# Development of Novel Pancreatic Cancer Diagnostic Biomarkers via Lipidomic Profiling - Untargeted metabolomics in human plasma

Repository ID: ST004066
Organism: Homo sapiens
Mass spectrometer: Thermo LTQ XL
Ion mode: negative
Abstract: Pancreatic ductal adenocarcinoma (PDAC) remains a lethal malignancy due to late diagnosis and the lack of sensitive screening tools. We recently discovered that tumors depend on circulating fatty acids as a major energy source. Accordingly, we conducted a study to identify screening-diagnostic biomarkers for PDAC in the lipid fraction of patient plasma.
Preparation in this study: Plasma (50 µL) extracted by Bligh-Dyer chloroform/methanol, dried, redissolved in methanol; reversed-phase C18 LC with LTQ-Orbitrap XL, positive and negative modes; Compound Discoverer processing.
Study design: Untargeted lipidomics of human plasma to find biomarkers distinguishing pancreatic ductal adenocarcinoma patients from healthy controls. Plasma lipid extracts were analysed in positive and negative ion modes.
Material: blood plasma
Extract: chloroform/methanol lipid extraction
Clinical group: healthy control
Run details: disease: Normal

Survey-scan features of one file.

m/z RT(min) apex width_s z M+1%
145.1 0.11 6.7e4 5 - -
169.0 0.42 6.4e4 12 - -
91.0 0.51 1.3e6 8 - -
169.0 0.58 5.1e4 8 - -
91.0 0.62 1.1e6 4 - -
187.1 0.82 7.2e4 8 - -
229.2 0.82 5.3e4 12 - -
91.0 0.83 4.5e5 4 - -
89.0 0.98 5.9e4 11 - -
201.1 1.03 6.2e4 16 - -
160.9 1.08 6.9e5 11 - -
162.8 1.08 6.7e5 4 - -
154.9 1.08 3.7e5 2 - -
156.9 1.08 2.4e5 2 - -
144.9 1.08 2.1e5 3 - -
81.0 1.09 4.3e5 3 - -
94.9 1.11 1.4e6 8 - -
150.9 1.11 1.4e6 5 - -
152.9 1.11 1.3e6 4 - -
268.8 1.11 9.4e5 4 - -
210.8 1.11 7.9e5 6 - -
208.8 1.11 6.2e5 4 - -
270.8 1.11 5.8e5 3 - -
266.8 1.11 5.6e5 4 - -
154.9 1.11 4.3e5 2 - -
92.9 1.12 1.2e6 9 - -
278.8 1.14 3.2e5 3 - -
218.9 1.15 3.9e5 7 - -
220.9 1.15 3.8e5 7 - -
215.0 1.16 2.8e6 16 - -
217.0 1.16 9.0e5 17 - -
323.0 1.16 4.4e5 5 - -
173.0 1.16 3.2e5 7 - -
103.0 1.19 2.1e6 12 - -
91.0 1.19 9.9e5 26 - -
105.0 1.19 7.3e5 12 - -
179.1 1.21 1.5e6 11 - -
225.1 1.21 1.3e6 11 - -
170.9 1.21 5.8e5 11 - -
228.9 1.21 4.9e5 11 - -
230.9 1.21 3.1e5 8 - -
296.9 1.25 2.2e5 6 - -
113.0 1.25 3.5e6 11 - -
181.0 1.25 6.2e5 7 - -
238.9 1.25 6.1e5 9 - -
249.0 1.25 4.9e5 6 - -
306.9 1.25 2.7e5 3 - -
157.0 1.30 4.2e5 7 - -
89.0 1.31 4.1e5 12 - -
323.1 1.31 3.6e5 6 - -
147.0 1.32 4.2e5 5 - -
309.1 1.34 2.7e5 4 - -
103.0 1.34 2.0e5 2 - -
173.0 1.34 1.7e5 4 - -
150.9 1.37 5.1e5 18 - -
268.9 1.37 3.5e5 11 - -
210.8 1.37 3.3e5 8 - -
167.0 1.37 2.8e5 7 - -
208.8 1.37 2.5e5 8 - -
270.8 1.37 2.3e5 5 - -
266.8 1.37 1.9e5 4 - -
154.9 1.37 1.6e5 7 - -
152.9 1.37 4.8e5 18 - -
367.2 1.40 4.9e5 3 - -
129.1 1.41 3.8e5 6 - -
195.8 1.44 3.7e5 22 - -
197.8 1.49 4.8e5 22 - -
199.8 1.49 2.3e5 20 - -
369.2 1.49 2.0e5 6 - -
162.8 1.51 6.4e5 25 - -
344.0 1.51 1.5e5 4 - -
160.8 1.52 6.7e5 23 - -
164.8 1.53 2.0e5 20 - -
313.1 1.60 2.0e5 5 - -
427.2 1.67 7.3e5 6 - -
344.0 1.67 1.6e5 5 - -
154.9 1.67 1.4e5 10 - -
309.1 1.74 1.2e6 9 1 21
410.2 1.78 3.6e6 19 - -
412.2 1.80 1.1e6 20 1 21
411.2 1.80 8.1e5 19 - -
420.2 1.82 3.5e6 11 1 25
374.2 1.82 4.6e5 12 - -
239.1 1.85 7.4e5 9 - -
307.1 1.89 7.4e5 7 - -
164.8 1.93 1.7e5 13 - -
154.9 1.93 1.6e5 32 - -
199.8 1.97 1.8e5 25 - -
164.9 1.99 1.7e5 20 - -
91.0 2.07 4.1e5 4 - -
293.2 2.15 1.2e6 9 1 17
191.1 2.15 4.7e5 9 - -
329.2 2.15 4.7e5 9 - -
351.1 2.15 1.5e5 5 - -
331.1 2.18 1.2e5 5 - -
91.0 2.25 7.2e5 4 - -
257.8 2.25 2.3e5 34 - -
164.9 2.25 1.7e5 7 - -
221.8 2.25 1.0e5 19 - -
91.0 2.39 1.2e6 3 - -
255.8 2.39 2.8e5 35 - -
164.9 2.39 2.1e5 39 - -
219.8 2.39 1.8e5 33 - -
105.0 2.39 1.5e5 69 - -
213.0 2.39 1.3e5 44 - -
170.9 2.39 1.3e5 11 - -
187.1 2.40 1.1e5 51 - -
173.1 2.49 1.2e5 15 - -
160.9 2.49 7.0e4 3 - -
213.1 2.54 6.9e4 5 - -
267.1 2.56 2.6e5 8 - -
481.3 2.70 1.9e5 8 - -
91.0 2.72 4.2e5 6 - -
173.1 2.72 1.3e5 23 - -
233.1 2.72 1.0e5 6 - -
265.1 2.74 1.2e5 8 - -
233.2 2.79 2.1e5 6 - -
250.2 2.89 6.1e4 2 - -
215.2 2.91 1.2e5 30 - -
159.0 2.92 5.1e4 12 - -
113.0 3.03 1.1e6 90 - -
175.0 3.03 2.6e5 63 - -
239.1 3.03 2.4e5 6 - -
311.2 3.03 2.2e5 9 - -
181.0 3.03 1.8e5 40 - -
321.2 3.03 1.6e5 6 - -
249.0 3.03 1.1e5 25 - -
201.1 3.03 9.1e4 41 - -
238.9 3.03 8.9e4 36 - -
91.0 3.06 7.1e5 4 - -
242.9 3.06 9.3e4 33 - -
317.2 3.09 8.8e4 5 - -
126.9 3.16 1.0e5 7 - -
429.3 3.20 4.9e5 6 1 24
391.3 3.21 5.3e6 7 1 25
427.3 3.21 1.6e6 6 1 25
449.3 3.21 2.1e5 8 - -
454.3 3.21 1.9e5 6 - -
459.3 3.22 2.5e5 7 - -
395.2 3.25 1.6e5 7 - -
243.2 3.25 1.2e5 38 - -
293.2 3.28 7.2e4 4 - -
295.2 3.29 2.6e5 7 - -
241.2 3.29 1.5e5 6 - -
325.2 3.29 1.5e5 13 - -
311.2 3.32 7.1e4 7 - -
250.1 3.33 1.0e6 6 1 14
343.2 3.38 2.6e5 9 - -
317.2 3.41 1.6e5 4 - -
229.2 3.41 1.4e5 84 - -
249.0 3.41 9.4e4 20 - -
105.0 3.41 8.4e4 21 - -
215.2 3.41 8.2e4 49 - -
323.2 3.41 5.0e5 5 - -
313.1 3.41 3.8e5 5 - -
315.1 3.41 1.3e5 4 - -
277.2 3.43 1.2e5 4 - -
339.2 3.47 2.1e5 8 - -
297.2 3.50 1.9e5 8 - -
243.2 3.50 1.6e5 11 - -
243.2 3.57 2.0e5 19 - -
257.2 3.62 2.2e5 46 - -
512.3 3.62 1.4e5 5 - -
145.1 3.62 5.2e4 9 - -
283.2 3.62 5.2e4 11 - -
586.3 3.63 2.0e5 5 1 29
562.3 3.65 8.4e4 3 - -
319.2 3.66 3.6e5 5 - -
321.2 3.66 2.5e5 7 - -
473.3 3.74 5.9e5 6 1 28
538.3 3.74 4.5e5 6 1 28
378.2 3.74 1.3e5 5 - -
528.3 3.74 7.6e4 2 - -
269.2 3.75 1.0e5 19 - -
201.1 3.78 8.9e4 49 - -
341.2 3.79 1.3e5 3 - -
249.1 3.82 2.0e5 5 - -
271.2 3.84 2.4e5 45 - -
612.3 3.85 1.9e5 5 - -
524.3 3.87 2.8e5 5 - -
588.3 3.87 2.1e5 5 - -
145.1 3.87 7.2e4 18 - -
500.3 3.90 1.6e5 5 - -
564.3 3.91 1.8e6 5 1 28
295.2 3.91 1.5e5 5 - -
554.3 3.91 1.2e5 5 - -
476.3 3.94 4.6e5 5 1 24
285.2 3.99 2.9e5 32 - -
299.3 3.99 2.7e5 28 - -
173.1 3.99 1.8e5 72 - -
187.1 3.99 1.1e5 50 - -
311.3 3.99 7.8e4 17 - -
379.2 3.99 1.9e5 3 - -
452.3 4.00 7.8e4 2 - -
566.3 4.07 7.9e4 3 - -
480.3 4.11 4.0e4 3 - -
540.3 4.12 3.0e6 7 1 28
452.3 4.14 2.9e5 5 1 25
532.3 4.14 4.0e4 4 - -
530.3 4.15 1.4e5 13 - -
544.9 4.16 1.1e5 4 - -
339.2 4.17 1.6e5 3 - -
313.3 4.18 2.1e5 3 - -
297.2 4.20 2.3e5 5 - -
566.3 4.22 8.6e5 5 1 30
478.3 4.22 1.5e5 3 - -
301.2 4.24 6.1e5 4 1 22
285.2 4.24 1.8e5 18 - -
229.2 4.24 9.3e4 21 - -
257.2 4.24 9.1e4 20 - -
269.2 4.25 9.4e4 5 - -
311.3 4.25 8.0e4 17 - -
271.2 4.26 1.5e6 4 1 17
277.2 4.29 2.1e5 4 - -
327.3 4.30 2.8e5 12 - -
436.3 4.32 1.5e5 4 - -
103.0 4.32 7.5e4 11 - -
524.3 4.33 9.5e4 4 - -
201.1 4.34 6.7e4 4 - -
415.3 4.35 2.0e5 5 - -
215.2 4.35 6.3e4 3 - -
554.3 4.38 1.3e5 4 - -
465.3 4.38 1.3e5 6 - -
339.3 4.38 9.4e4 11 - -
325.3 4.38 9.2e4 16 - -
353.3 4.38 8.3e4 10 - -
91.0 4.40 7.5e4 6 - -
187.1 4.40 6.0e4 8 - -
327.2 4.44 2.2e6 4 1 23
363.2 4.44 9.6e5 4 1 23
365.2 4.44 2.9e5 4 - -
395.2 4.44 1.3e5 4 - -
283.2 4.44 1.2e5 3 - -
659.5 4.48 1.3e5 6 - -
509.3 4.49 1.3e5 3 - -
303.2 4.50 6.1e5 5 1 23
349.3 4.52 8.1e5 3 - -
351.3 4.52 2.6e5 3 - -
113.0 4.53 5.3e5 20 - -
391.3 4.53 4.5e5 3 - -
359.3 4.53 3.3e5 4 - -
479.4 4.53 1.1e5 7 - -
315.2 4.54 2.3e5 3 - -
279.2 4.56 2.0e6 3 1 20
341.3 4.56 4.9e5 8 1 22
327.3 4.56 4.8e5 7 - -
313.3 4.56 4.3e5 8 - -
299.3 4.56 3.3e5 6 - -
325.2 4.56 2.6e5 3 - -
480.3 4.58 2.9e5 5 - -
329.2 4.59 3.4e5 4 - -
568.4 4.60 1.1e6 6 1 31
243.2 4.63 7.5e4 11 - -
215.2 4.63 6.2e4 8 - -
187.1 4.65 8.5e4 6 - -
465.3 4.67 5.2e5 7 1 28
173.1 4.67 1.3e5 6 - -
201.1 4.67 8.0e4 8 - -
229.2 4.69 9.0e4 10 - -
187.1 4.72 7.6e4 10 - -
299.3 4.75 3.7e5 7 1 18
479.3 4.75 9.5e4 4 - -
464.3 4.79 1.1e5 3 - -
255.2 4.80 5.8e5 3 - -
313.3 4.80 2.2e5 12 - -
301.2 4.80 1.3e5 2 - -
327.3 4.81 4.3e5 8 - -
271.2 4.81 8.4e4 15 - -
325.3 4.82 2.0e5 6 - -
181.0 4.86 1.3e5 14 - -
355.3 4.87 5.1e5 11 1 22
383.3 4.87 2.6e5 8 - -
331.3 4.87 2.6e5 3 - -
353.3 4.87 1.7e5 10 - -
367.3 4.87 1.5e5 10 - -
339.3 4.87 1.5e5 9 - -
342.3 4.87 1.2e5 11 - -
409.4 4.87 1.1e5 4 - -
281.2 4.89 3.5e6 4 1 19
327.3 4.89 6.4e5 4 - -
381.3 4.89 1.5e5 10 - -
113.0 4.90 6.1e5 19 - -
341.3 4.90 5.4e5 9 - -
369.3 4.90 4.2e5 12 - -
317.2 4.90 2.8e5 5 - -
395.3 4.90 1.2e5 12 - -
297.2 4.91 2.3e5 4 - -
397.4 4.91 1.5e5 11 - -
393.3 4.95 2.4e5 3 - -
243.2 4.96 6.8e4 3 - -
229.2 4.96 9.7e4 13 - -
201.1 4.96 7.5e4 22 - -
173.1 4.97 1.3e5 11 - -
187.1 4.97 9.1e4 21 - -
377.3 5.02 1.0e6 5 1 21
379.3 5.02 3.2e5 4 - -
387.3 5.02 2.4e5 4 - -
404.3 5.02 1.1e5 4 - -
564.3 5.04 2.8e5 5 1 36
346.2 5.04 2.7e5 5 - -
215.1 5.07 5.2e4 15 - -
229.2 5.24 8.3e4 12 - -
243.2 5.24 7.6e4 14 - -
201.1 5.24 7.6e4 12 - -
117.0 5.24 5.2e4 10 - -
159.1 5.24 4.2e4 12 - -
173.1 5.25 1.3e5 10 - -
250.1 5.25 7.0e4 12 - -
215.2 5.25 6.4e4 12 - -
145.1 5.25 4.3e4 3 - -
397.4 5.30 1.3e5 4 - -
341.3 5.32 1.2e5 18 - -
425.4 5.34 6.8e4 11 - -
283.3 5.35 3.8e5 5 1 17
329.3 5.35 8.9e4 4 - -
319.2 5.35 8.4e4 3 - -
381.3 5.35 7.9e4 20 - -
367.3 5.35 6.4e4 4 - -
165.0 5.35 5.2e4 4 - -
367.3 5.36 6.6e4 5 - -
370.3 5.36 5.9e4 3 - -
139.0 5.36 5.9e4 4 - -
372.3 5.38 9.6e4 3 - -
353.3 5.40 3.3e5 5 1 22
309.3 5.40 1.0e5 3 - -
243.2 5.40 9.8e4 37 - -
395.4 5.40 6.0e4 8 - -
411.4 5.41 1.4e5 13 - -
187.1 5.41 1.1e5 37 - -
257.2 5.41 1.0e5 36 - -
285.2 5.41 9.9e4 27 - -
243.2 5.41 9.4e4 7 - -
271.2 5.41 9.2e4 34 - -
229.1 5.42 7.2e4 8 - -
117.0 5.42 7.2e4 6 - -
201.1 5.42 6.8e4 9 - -
215.1 5.42 6.5e4 12 - -
229.2 5.44 1.0e5 7 - -
201.1 5.44 9.1e4 4 - -
187.1 5.44 8.8e4 5 - -
215.2 5.44 7.3e4 4 - -
173.1 5.45 1.2e5 5 - -
173.1 5.45 7.7e4 8 - -
405.3 5.52 1.2e5 5 - -
139.0 5.52 7.2e4 30 - -
419.3 5.53 9.5e4 6 - -
433.3 5.53 8.2e4 5 - -
885.5 5.53 7.9e4 9 - -
447.4 5.53 7.6e4 6 - -
391.3 5.53 6.2e4 5 - -
605.4 5.53 5.6e4 3 - -
461.4 5.53 5.2e4 5 - -
861.5 5.64 4.8e4 5 - -
173.1 5.72 6.8e4 24 - -
257.2 5.73 4.8e4 12 - -
117.0 5.79 4.5e4 22 - -
355.3 5.81 5.0e4 9 - -
271.2 5.81 4.7e4 11 - -
285.2 5.84 4.6e4 9 - -
381.3 5.86 3.7e4 3 - -
145.1 5.90 3.8e4 21 - -
425.4 5.91 4.0e4 48 - -
341.3 5.91 3.5e4 44 - -
257.2 5.99 7.4e4 20 - -
285.2 6.01 5.7e4 46 - -
181.0 6.01 3.7e4 8 - -
327.3 6.05 4.1e4 51 - -
173.1 6.06 1.0e5 23 - -
257.2 6.06 6.4e4 8 - -
719.5 6.09 9.5e4 7 1 42
355.3 6.09 3.4e4 8 - -
643.6 6.11 5.8e4 5 - -
369.3 6.15 2.8e4 5 - -
745.5 6.21 1.1e5 8 1 40
257.2 6.27 7.2e4 11 - -
159.1 6.27 4.7e4 47 - -
173.1 6.28 1.3e5 5 - -
187.1 6.28 8.3e4 64 - -
201.1 6.28 7.9e4 55 - -
229.2 6.28 7.6e4 43 - -
215.2 6.28 6.1e4 58 - -
293.2 6.28 4.2e4 39 - -
243.2 6.29 7.1e4 56 - -
181.0 6.29 3.6e4 14 - -
355.3 6.29 3.2e4 5 - -
103.0 6.35 2.5e4 5 - -
173.1 6.38 1.0e5 5 - -
229.2 6.41 7.4e4 18 - -
173.1 6.50 1.3e5 11 - -
131.1 6.50 2.7e4 17 - -
145.1 6.51 5.3e4 38 - -
383.4 6.51 3.2e4 5 - -
169.0 6.53 2.2e4 37 - -
138.0 6.58 3.3e4 35 - -
213.0 6.58 2.5e4 66 - -
824.5 6.59 7.2e4 8 1 48
173.1 6.62 9.3e4 6 - -
826.6 6.70 2.7e4 5 - -
91.0 6.70 2.0e4 44 - -
737.5 6.78 1.2e4 5 - -
